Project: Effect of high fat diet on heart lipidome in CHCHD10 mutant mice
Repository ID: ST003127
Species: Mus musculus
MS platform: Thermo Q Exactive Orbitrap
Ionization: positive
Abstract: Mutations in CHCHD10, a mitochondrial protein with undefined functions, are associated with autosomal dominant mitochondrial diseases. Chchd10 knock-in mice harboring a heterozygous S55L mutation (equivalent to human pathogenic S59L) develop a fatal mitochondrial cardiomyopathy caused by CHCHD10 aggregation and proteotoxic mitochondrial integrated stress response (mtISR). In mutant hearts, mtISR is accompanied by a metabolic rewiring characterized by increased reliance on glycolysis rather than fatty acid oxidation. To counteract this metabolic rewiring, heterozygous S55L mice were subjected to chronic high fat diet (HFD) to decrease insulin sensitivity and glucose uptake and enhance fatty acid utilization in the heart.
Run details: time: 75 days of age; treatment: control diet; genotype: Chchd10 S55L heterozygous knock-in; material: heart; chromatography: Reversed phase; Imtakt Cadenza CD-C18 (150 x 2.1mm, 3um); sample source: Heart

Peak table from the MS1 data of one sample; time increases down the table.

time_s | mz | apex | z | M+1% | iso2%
1429 | 922.8791 | 6.7e5 | - | - | -
1429 | 894.8077 | 4.9e5 | - | - | -
1429 | 660.9518 | 4.4e5 | - | - | -
1429 | 780.7783 | 3.8e5 | - | - | -
1429 | 438.3782 | 3.0e5 | - | - | -
1429 | 1050.8425 | 2.9e5 | - | - | -
1429 | 955.7610 | 2.8e5 | - | - | -
1429 | 259.1898 | 2.4e5 | - | - | -
1431 | 909.7706 | 1.7e6 | - | - | -
1431 | 908.7687 | 1.6e6 | - | - | -
1431 | 934.7841 | 1.2e6 | 1 | 81 | -
1432 | 960.7984 | 5.0e5 | 1 | 73 | -
1432 | 706.6485 | 3.6e5 | - | - | -
1433 | 825.6919 | 3.2e6 | 1 | 54 | 19
1433 | 549.4873 | 2.2e6 | 1 | 51 | -
1433 | 864.7995 | 1.9e6 | 1 | 53 | -
1433 | 1024.8301 | 1.7e6 | 1 | 83 | -
1433 | 547.4713 | 1.4e6 | - | - | -
1433 | 799.6764 | 1.2e6 | 1 | 73 | -
1433 | 883.7605 | 5.7e5 | - | - | -
1434 | 904.8295 | 4.9e6 | 1 | 51 | 26
1434 | 890.8156 | 3.7e6 | 1 | 47 | -
1434 | 573.4869 | 2.0e6 | 1 | 46 | -
1434 | 878.8133 | 1.8e6 | 1 | 68 | -
1434 | 867.6808 | 1.7e6 | 1 | 51 | -
1434 | 576.5057 | 1.5e6 | - | - | -
1434 | 841.6662 | 1.0e6 | - | - | -
1434 | 829.7269 | 1.0e6 | - | - | -
1434 | 521.4557 | 9.7e5 | 1 | 33 | -
1434 | 852.7978 | 9.3e5 | 1 | 36 | -
1434 | 824.7546 | 8.8e5 | - | - | -
1434 | 858.8242 | 6.4e5 | - | - | -
1434 | 884.8416 | 5.6e5 | 1 | 75 | -
1436 | 928.8305 | 2.2e6 | - | - | -
1436 | 893.5818 | 1.4e6 | - | - | -
1436 | 859.8288 | 8.4e5 | - | - | -
1437 | 914.8161 | 3.5e6 | 1 | 57 | -
1437 | 768.6643 | 3.1e6 | 1 | 77 | 25
1437 | 940.8322 | 3.0e6 | 1 | 68 | -
1437 | 919.7140 | 2.0e6 | 1 | 71 | -
1437 | 855.7424 | 1.5e6 | 1 | 54 | -
1437 | 955.8487 | 1.3e6 | - | - | -
1437 | 882.7600 | 1.3e6 | - | - | -
1437 | 548.4748 | 9.5e5 | - | - | -
1437 | 852.7432 | 4.6e5 | - | - | -
1438 | 953.7541 | 3.1e6 | 1 | 62 | -
1438 | 876.7817 | 2.8e6 | - | - | -
1438 | 893.6987 | 2.2e6 | 1 | 84 | -
1438 | 970.7327 | 7.4e5 | - | - | -
1439 | 911.7859 | 1.1e6 | - | - | -
1439 | 990.8441 | 8.4e5 | - | - | -
1440 | 1006.8784 | 3.3e6 | 1 | 82 | -
1440 | 1032.8921 | 1.7e6 | 1 | 77 | -
1440 | 943.7145 | 1.2e6 | 1 | 82 | -
1440 | 1018.8777 | 1.2e6 | 1 | 66 | -
1440 | 578.6222 | 8.8e5 | - | - | -
1440 | 979.7699 | 7.8e5 | 1 | 61 | -
1440 | 917.6980 | 6.5e5 | - | - | -
1440 | 1058.9070 | 5.4e5 | - | - | -
1442 | 964.8288 | 1.6e6 | 1 | 69 | -
1442 | 902.7281 | 1.3e6 | - | - | -
1442 | 388.3414 | 1.0e6 | - | - | -
1442 | 969.7295 | 8.5e5 | - | - | -
1443 | 992.8622 | 2.6e6 | 1 | 80 | -
1443 | 980.8611 | 2.3e6 | 1 | 54 | -
1443 | 815.7821 | 1.1e6 | 1 | 56 | -
1443 | 837.7644 | 6.9e5 | - | - | -
1443 | 409.3819 | 6.0e5 | - | - | -
1443 | 676.9976 | 4.3e5 | - | - | -
1443 | 735.0608 | 3.5e5 | - | - | -
1444 | 966.8455 | 2.3e6 | 1 | 70 | -
1444 | 910.7830 | 1.9e6 | - | - | -
1444 | 1020.8925 | 1.1e6 | 1 | 69 | -
1444 | 784.5826 | 5.4e5 | - | - | -
1444 | 866.8131 | 5.3e5 | - | - | -
1444 | 932.7617 | 4.5e5 | - | - | -
1444 | 482.4045 | 3.7e5 | - | - | -
1445 | 1001.8336 | 5.3e6 | - | - | -
1445 | 994.8767 | 3.0e6 | 1 | 77 | -
1445 | 1026.8442 | 1.7e6 | 1 | 90 | -
1445 | 1034.9083 | 1.7e6 | 1 | 81 | 28
1445 | 925.8985 | 8.3e5 | - | - | -
1445 | 865.7235 | 4.9e5 | - | - | -
1445 | 933.7943 | 4.8e5 | - | - | -
1446 | 1008.8925 | 4.8e6 | 1 | 65 | -
1446 | 912.7988 | 3.7e6 | 1 | 69 | -
1446 | 955.7678 | 2.8e6 | 1 | 52 | -
1446 | 904.7751 | 1.7e6 | - | - | -
1446 | 945.7279 | 1.7e6 | 1 | 66 | 32
1446 | 878.7587 | 7.3e5 | - | - | -
1446 | 663.9480 | 3.7e5 | - | - | -
1448 | 936.7995 | 2.5e6 | 1 | 57 | -
1448 | 930.7922 | 1.7e6 | 1 | 74 | -
1448 | 962.8151 | 1.5e6 | - | - | -
1448 | 912.8736 | 1.1e6 | - | - | -
1448 | 957.8097 | 9.7e5 | - | - | -
1450 | 871.8442 | 3.3e6 | 1 | 45 | -
1450 | 857.8277 | 2.9e6 | 1 | 50 | -
1450 | 856.8083 | 2.4e6 | - | - | -
1450 | 391.2835 | 1.3e6 | - | - | -
1451 | 523.4713 | 3.9e6 | 1 | 51 | -
1451 | 885.8589 | 3.3e6 | 1 | 65 | 82
1451 | 827.7073 | 2.1e6 | - | - | -
1451 | 550.4904 | 2.1e6 | - | - | -
1451 | 939.8162 | 1.6e6 | - | - | -
1451 | 569.5405 | 4.8e5 | - | - | -
1452 | 892.8297 | 5.1e6 | 1 | 59 | -
1452 | 883.7722 | 2.8e6 | 1 | 67 | -
1454 | 942.8478 | 4.9e6 | - | - | -
1454 | 931.8496 | 4.4e6 | - | - | -
1454 | 880.7756 | 2.4e6 | 1 | 80 | -
1455 | 1002.8444 | 5.3e6 | 1 | 66 | -
1455 | 549.4867 | 5.2e6 | - | - | -
1455 | 895.7146 | 3.4e6 | 1 | 61 | -
1455 | 604.5373 | 3.2e6 | - | - | -
1455 | 551.5027 | 2.6e6 | 1 | 56 | -
1455 | 858.7606 | 2.6e6 | - | - | -
1455 | 938.8131 | 2.3e6 | - | - | -
1455 | 880.8295 | 1.4e6 | - | - | -
1456 | 933.8084 | 3.5e6 | - | - | -
1456 | 921.7280 | 3.3e6 | 1 | 81 | -
1456 | 857.7587 | 2.6e6 | - | - | -
1456 | 891.8166 | 2.3e6 | - | - | -
1456 | 869.6995 | 1.6e6 | 1 | 55 | -
1456 | 866.8153 | 1.1e6 | - | - | -
1457 | 997.8972 | 1.9e6 | - | - | -
1457 | 792.5521 | 8.7e5 | - | - | -
1457 | 871.7543 | 8.4e5 | - | - | -
1458 | 561.5236 | 5.1e5 | - | - | -
1460 | 932.8060 | 2.5e6 | - | - | -
1460 | 606.6534 | 1.7e6 | - | - | -
1460 | 930.7575 | 1.3e6 | - | - | -
1460 | 985.8433 | 8.3e5 | - | - | -
1460 | 468.5132 | 7.9e5 | - | - | -
1461 | 996.8925 | 2.5e6 | - | - | -
1461 | 1036.9229 | 2.0e6 | - | - | -
1461 | 1028.8610 | 1.3e6 | - | - | -
1461 | 964.8298 | 9.9e5 | 1 | 82 | -
1461 | 1023.9133 | 9.1e5 | - | - | -
1461 | 760.5838 | 8.6e5 | - | - | -
1461 | 810.5992 | 8.4e5 | - | - | -
1461 | 627.5338 | 8.2e5 | - | - | -
1461 | 795.7245 | 6.8e5 | - | - | -
1461 | 1035.9125 | 6.5e5 | - | - | -
1461 | 990.7326 | 5.5e5 | - | - | -
1461 | 993.8626 | 5.4e5 | - | - | -
1461 | 828.7118 | 5.2e5 | - | - | -
1462 | 856.7746 | 1.7e6 | - | - | -
1462 | 959.8260 | 1.6e6 | - | - | -
1462 | 958.8257 | 1.4e6 | - | - | -
1462 | 789.6182 | 9.9e5 | - | - | -
1462 | 995.8796 | 9.4e5 | - | - | -
1462 | 813.6565 | 7.4e5 | - | - | -
1462 | 830.7619 | 6.6e5 | - | - | -
1462 | 744.5530 | 6.3e5 | - | - | -
1462 | 758.5682 | 6.1e5 | - | - | -
1462 | 454.4977 | 4.6e5 | - | - | -
1462 | 1062.9405 | 4.0e5 | - | - | -
1463 | 957.7849 | 3.3e6 | 1 | 64 | -
1463 | 1010.9080 | 3.0e6 | 1 | 73 | -
1463 | 947.7441 | 1.2e6 | - | - | -
1463 | 893.7552 | 1.0e6 | 1 | 77 | -
1463 | 867.7408 | 9.7e5 | 1 | 45 | -
1463 | 973.7585 | 9.7e5 | 1 | 57 | -
1463 | 920.7693 | 8.2e5 | - | - | -
1463 | 983.7989 | 7.0e5 | - | - | -
1463 | 841.7248 | 4.8e5 | - | - | -
1463 | 768.7067 | 4.7e5 | - | - | -
1463 | 563.5030 | 4.5e5 | - | - | -
1463 | 695.0099 | 3.8e5 | - | - | -
1463 | 946.7850 | 3.7e5 | - | - | -
1463 | 783.7238 | 3.1e5 | - | - | -
1464 | 1022.9083 | 1.3e6 | - | - | -
1464 | 1037.9284 | 1.2e6 | - | - | -
1464 | 1029.8647 | 9.0e5 | - | - | -
1464 | 1007.8779 | 6.1e5 | - | - | -
1464 | 844.7382 | 5.3e5 | - | - | -
1466 | 880.7745 | 2.6e6 | 1 | 51 | -
1466 | 649.5176 | 6.7e5 | - | - | -
1466 | 737.0566 | 6.5e5 | - | - | -
1467 | 1004.8594 | 4.2e6 | 1 | 83 | -
1467 | 940.8306 | 2.3e6 | - | - | -
1468 | 832.7737 | 2.4e6 | - | - | -
1468 | 688.6021 | 2.3e6 | - | - | -
1469 | 806.7576 | 1.3e6 | - | - | -
1470 | 860.7702 | 1.7e6 | - | - | -
1470 | 1014.8788 | 1.5e6 | - | - | -
1470 | 812.6551 | 1.5e6 | - | - | -
1470 | 899.7361 | 1.4e6 | - | - | -
1472 | 893.8318 | 2.0e6 | - | - | -
1472 | 764.5730 | 1.6e6 | - | - | -
1472 | 887.7900 | 1.3e6 | - | - | -
1473 | 894.8447 | 2.9e6 | 1 | 70 | -
1473 | 629.5492 | 6.1e5 | - | - | -
1473 | 841.7589 | 5.5e5 | - | - | -
1474 | 923.7456 | 3.9e6 | 1 | 64 | 33
1474 | 897.7289 | 3.5e6 | 1 | 65 | -
1474 | 885.7964 | 2.7e6 | - | - | -
1474 | 1012.9245 | 2.5e6 | 1 | 85 | -
1474 | 907.8452 | 2.4e6 | - | - | -
1474 | 998.9063 | 2.3e6 | 1 | 92 | -
1474 | 871.7142 | 1.5e6 | 1 | 80 | -
1474 | 966.8453 | 1.3e6 | - | - | -
1474 | 1030.8746 | 1.1e6 | - | - | -
1475 | 1031.8813 | 1.3e6 | - | - | -
1475 | 914.7657 | 1.1e6 | - | - | -
1476 | 961.8438 | 1.5e6 | - | - | -
1476 | 372.3189 | 1.4e6 | - | - | -
1478 | 933.7868 | 3.1e6 | - | - | -
1478 | 960.8367 | 1.3e6 | - | - | -
1478 | 829.7269 | 1.2e6 | 1 | 66 | -
1478 | 966.7332 | 7.4e5 | - | - | -
1479 | 894.7968 | 1.1e6 | - | - | -
1479 | 913.7602 | 8.7e5 | - | - | -
1479 | 856.7760 | 5.4e5 | - | - | -
1480 | 986.8540 | 6.9e5 | - | - | -
1480 | 794.7226 | 5.5e5 | 1 | 47 | -
1480 | 897.7722 | 5.4e5 | - | - | -
1480 | 720.5749 | 3.8e5 | - | - | -
1481 | 858.7892 | 5.2e6 | 1 | 56 | -
1481 | 942.8451 | 3.2e6 | - | - | -
1481 | 959.8022 | 2.3e6 | 1 | 55 | -
1481 | 788.6151 | 1.6e6 | - | - | -
1481 | 915.7740 | 1.2e6 | 1 | 65 | -
1481 | 934.7864 | 9.4e5 | - | - | -
1481 | 893.7896 | 9.3e5 | - | - | -
1481 | 806.7585 | 8.4e5 | 1 | 55 | -
1481 | 985.8192 | 6.9e5 | - | - | -
1481 | 921.7846 | 5.9e5 | - | - | -
1481 | 611.5387 | 5.3e5 | - | - | -
1481 | 750.5572 | 5.3e5 | - | - | -
1481 | 814.6663 | 4.6e5 | - | - | -
1481 | 468.3889 | 4.0e5 | - | - | -
1481 | 997.8933 | 4.0e5 | - | - | -
1481 | 834.6004 | 3.8e5 | - | - | -
1481 | 651.5334 | 3.7e5 | - | - | -
1481 | 719.5721 | 3.2e5 | - | - | -
1482 | 1006.8770 | 2.4e6 | 1 | 77 | -
1482 | 867.7748 | 6.8e5 | - | - | -
1482 | 1039.9436 | 6.7e5 | - | - | -
1482 | 869.7548 | 5.7e5 | - | - | -
1482 | 870.7563 | 5.7e5 | - | - | -
1482 | 664.6014 | 5.4e5 | - | - | -
1482 | 1024.9256 | 5.2e5 | 1 | 72 | -
1482 | 922.8224 | 5.1e5 | - | - | -
1482 | 1010.9083 | 4.8e5 | - | - | -
1482 | 758.5690 | 3.3e5 | - | - | -
1482 | 897.8109 | 3.2e5 | - | - | -
1482 | 795.6280 | 2.7e5 | - | - | -
1484 | 832.7741 | 2.4e6 | 1 | 69 | -
1484 | 895.7684 | 1.1e6 | - | - | -
1484 | 889.7620 | 8.0e5 | - | - | -
1484 | 797.7395 | 6.0e5 | - | - | -
1484 | 549.4871 | 4.7e5 | - | - | -
1484 | 863.7448 | 3.1e5 | - | - | -
1484 | 758.2195 | 2.4e5 | - | - | -
1485 | 728.6333 | 4.2e5 | - | - | -
1485 | 736.0608 | 3.6e5 | - | - | -
1485 | 837.7299 | 2.9e5 | - | - | -
1485 | 684.2017 | 2.4e5 | - | - | -
1485 | 739.0559 | 2.3e5 | - | - | -
1485 | 383.3667 | 2.3e5 | - | - | -
1486 | 1032.8909 | 8.8e5 | - | - | -
1486 | 388.3420 | 8.4e5 | 1 | 28 | -
1486 | 968.8587 | 8.3e5 | - | - | -
1486 | 892.7793 | 8.0e5 | - | - | -
1486 | 808.7370 | 3.6e5 | - | - | -
1486 | 896.8065 | 3.5e5 | - | - | -
1486 | 854.7283 | 3.4e5 | - | - | -
1486 | 782.7215 | 3.2e5 | - | - | -
1487 | 587.5391 | 1.9e6 | 1 | 41 | -
1487 | 535.5079 | 1.3e6 | 1 | 46 | -
1487 | 839.7450 | 1.0e6 | 1 | 74 | -
1487 | 664.4560 | 7.1e5 | - | - | -
1487 | 817.7615 | 6.9e5 | 1 | 54 | -
1487 | 870.7967 | 4.9e5 | - | - | -
1487 | 732.6641 | 4.0e5 | - | - | -
1487 | 618.5114 | 3.7e5 | - | - | -
1487 | 305.2470 | 2.2e5 | - | - | -
1488 | 695.5723 | 4.8e6 | 1 | 50 | 11
1488 | 808.7733 | 4.7e6 | 1 | 54 | 19
1488 | 1014.9390 | 4.1e6 | 1 | 56 | 26
1488 | 563.5391 | 3.3e6 | 1 | 53 | -
1488 | 1000.9245 | 2.5e6 | 1 | 79 | -
1488 | 561.5234 | 2.3e6 | 1 | 38 | -
1488 | 865.7603 | 1.9e6 | 1 | 66 | -
1488 | 962.8513 | 1.9e6 | 1 | 83 | -
1488 | 589.5551 | 1.6e6 | 1 | 45 | -
1488 | 951.7749 | 1.4e6 | 1 | 56 | 32
1488 | 889.8367 | 7.8e5 | - | - | -
1488 | 1026.9372 | 3.3e5 | - | - | -
1488 | 844.7388 | 3.0e5 | - | - | -
1490 | 673.5903 | 3.3e6 | 1 | 46 | 12
1490 | 631.5649 | 1.6e6 | 1 | 39 | -
1490 | 843.7784 | 1.3e6 | 1 | 61 | 16
1490 | 537.5234 | 1.2e6 | 1 | 37 | -
1490 | 711.5455 | 1.1e6 | 1 | 59 | -
1490 | 944.9006 | 9.4e5 | 1 | 52 | -
1490 | 718.6485 | 7.2e5 | - | - | -
1490 | 1040.9565 | 6.6e5 | - | - | -
1490 | 931.7522 | 6.2e5 | - | - | -
1490 | 969.8636 | 6.2e5 | - | - | -
1490 | 931.9467 | 5.5e5 | - | - | -
1490 | 919.8859 | 5.3e5 | - | - | -
1490 | 386.3774 | 4.7e5 | - | - | -
1490 | 735.0624 | 4.2e5 | - | - | -
1490 | 392.2876 | 3.6e5 | - | - | -
1491 | 782.7560 | 8.0e5 | 1 | 53 | -
1491 | 509.4922 | 4.8e5 | - | - | -
1491 | 287.2727 | 2.4e5 | - | - | -
1492 | 925.7594 | 3.0e6 | 1 | 50 | 23
1492 | 905.9279 | 1.5e6 | - | - | -
1492 | 905.7420 | 1.5e6 | - | - | -
1492 | 905.7591 | 1.4e6 | - | - | -
1492 | 760.5828 | 7.2e5 | - | - | -
1492 | 989.8704 | 5.8e5 | - | - | -
1492 | 653.5498 | 2.4e5 | - | - | -
1493 | 948.8918 | 4.1e6 | 1 | 72 | 31
1493 | 961.8196 | 8.3e5 | - | - | -
1493 | 941.7929 | 8.1e5 | 1 | 84 | -
1493 | 898.8214 | 2.8e5 | - | - | -
1494 | 579.5342 | 2.5e6 | 1 | 48 | 8
1494 | 879.7446 | 8.5e5 | - | - | -
1494 | 879.9075 | 7.9e5 | - | - | -
1494 | 1033.8966 | 7.1e5 | - | - | -
1494 | 994.7614 | 6.6e5 | 1 | 78 | -
1494 | 968.7486 | 5.1e5 | - | - | -
1494 | 1042.9084 | 4.5e5 | 1 | 52 | -
1496 | 857.7555 | 2.1e6 | 1 | 56 | -
1496 | 921.8657 | 2.0e6 | 1 | 62 | 29
1496 | 899.7443 | 1.9e6 | 1 | 46 | 20
1496 | 936.8907 | 1.9e6 | 1 | 43 | -
1496 | 765.5777 | 7.3e5 | - | - | -
1496 | 632.5285 | 5.6e5 | - | - | -
1496 | 565.5542 | 5.5e5 | - | - | -
1496 | 591.5700 | 5.2e5 | - | - | -
1496 | 761.5874 | 3.7e5 | - | - | -
1496 | 1121.9971 | 3.7e5 | - | - | -
1496 | 629.5490 | 2.8e5 | - | - | -
1497 | 717.6352 | 4.9e5 | - | - | -
1497 | 550.6288 | 3.6e5 | - | - | -
1497 | 468.3898 | 2.9e5 | - | - | -
1497 | 512.4161 | 2.6e5 | - | - | -
1498 | 848.8050 | 6.5e5 | 1 | 50 | -
1498 | 1058.9972 | 4.1e5 | - | - | -
1498 | 873.7286 | 3.6e5 | - | - | -
1498 | 909.8579 | 3.6e5 | - | - | -
1498 | 969.7478 | 2.8e5 | - | - | -
1498 | 924.8410 | 2.5e5 | - | - | -
1498 | 625.5184 | 2.4e5 | - | - | -
1498 | 806.5674 | 2.3e5 | - | - | -
1499 | 895.8073 | 7.9e5 | 1 | 82 | -
1499 | 892.7815 | 4.3e5 | - | - | -
1501 | 383.3666 | 1.5e6 | 1 | 24 | -
1501 | 704.6326 | 1.4e6 | 1 | 49 | 14
1501 | 917.7904 | 1.4e6 | 1 | 60 | -
1501 | 943.8052 | 6.9e5 | 1 | 57 | -
1501 | 987.8314 | 4.9e5 | - | - | -
1501 | 822.7905 | 4.3e5 | 1 | 65 | -
1501 | 676.9994 | 4.0e5 | - | - | -
1501 | 921.8212 | 3.5e5 | 1 | 69 | -
1501 | 996.9305 | 3.5e5 | 1 | 79 | -
1501 | 1041.9569 | 3.1e5 | - | - | -
1501 | 613.5555 | 3.1e5 | - | - | -
1501 | 874.8195 | 2.6e5 | 1 | 75 | -
1501 | 676.0032 | 2.4e5 | - | - | -
1502 | 944.8610 | 4.2e6 | 1 | 78 | -
1502 | 671.5727 | 2.7e6 | 1 | 53 | -
1502 | 1008.8911 | 1.9e6 | 1 | 77 | -
1502 | 970.8761 | 1.3e6 | 1 | 71 | -
1502 | 789.6185 | 6.5e5 | 1 | 25 | -
1502 | 338.3413 | 6.5e5 | - | - | -
1502 | 305.2470 | 3.4e5 | - | - | -
1502 | 482.4054 | 3.2e5 | - | - | -
1502 | 687.5465 | 2.9e5 | - | - | -
1502 | 649.5912 | 2.8e5 | - | - | -
1502 | 634.5405 | 2.7e5 | - | - | -
1502 | 698.2547 | 2.6e5 | 3 | 97 | -
1502 | 808.7388 | 2.2e5 | - | - | -
1503 | 923.7963 | 6.5e5 | - | - | -
1503 | 962.8160 | 3.7e5 | - | - | -
1504 | 892.8307 | 5.1e6 | 1 | 61 | 22
1504 | 693.6363 | 1.5e6 | 1 | 27 | -
1504 | 675.6066 | 4.9e5 | 1 | 53 | -
1504 | 697.5874 | 4.3e5 | 1 | 58 | -
1504 | 897.7788 | 3.7e5 | - | - | -
1504 | 662.7162 | 3.5e5 | 1 | 51 | -
1504 | 853.7239 | 3.0e5 | 1 | 53 | -
1504 | 614.4835 | 2.4e5 | - | - | -
1505 | 866.8145 | 2.0e6 | 1 | 59 | 19
1505 | 809.7772 | 7.1e5 | - | - | -
1505 | 397.3822 | 5.5e5 | 1 | 29 | -
1505 | 526.4316 | 3.7e5 | - | - | -
1507 | 718.6487 | 1.0e6 | 1 | 61 | -
1507 | 1090.9150 | 4.4e5 | 1 | 88 | -
1507 | 784.5844 | 4.0e5 | - | - | -
1507 | 808.5822 | 2.4e5 | - | - | -
1508 | 946.9150 | 2.5e6 | 1 | 67 | 23
1508 | 893.7912 | 2.0e6 | 1 | 67 | -
1508 | 972.9314 | 8.4e5 | 1 | 60 | -
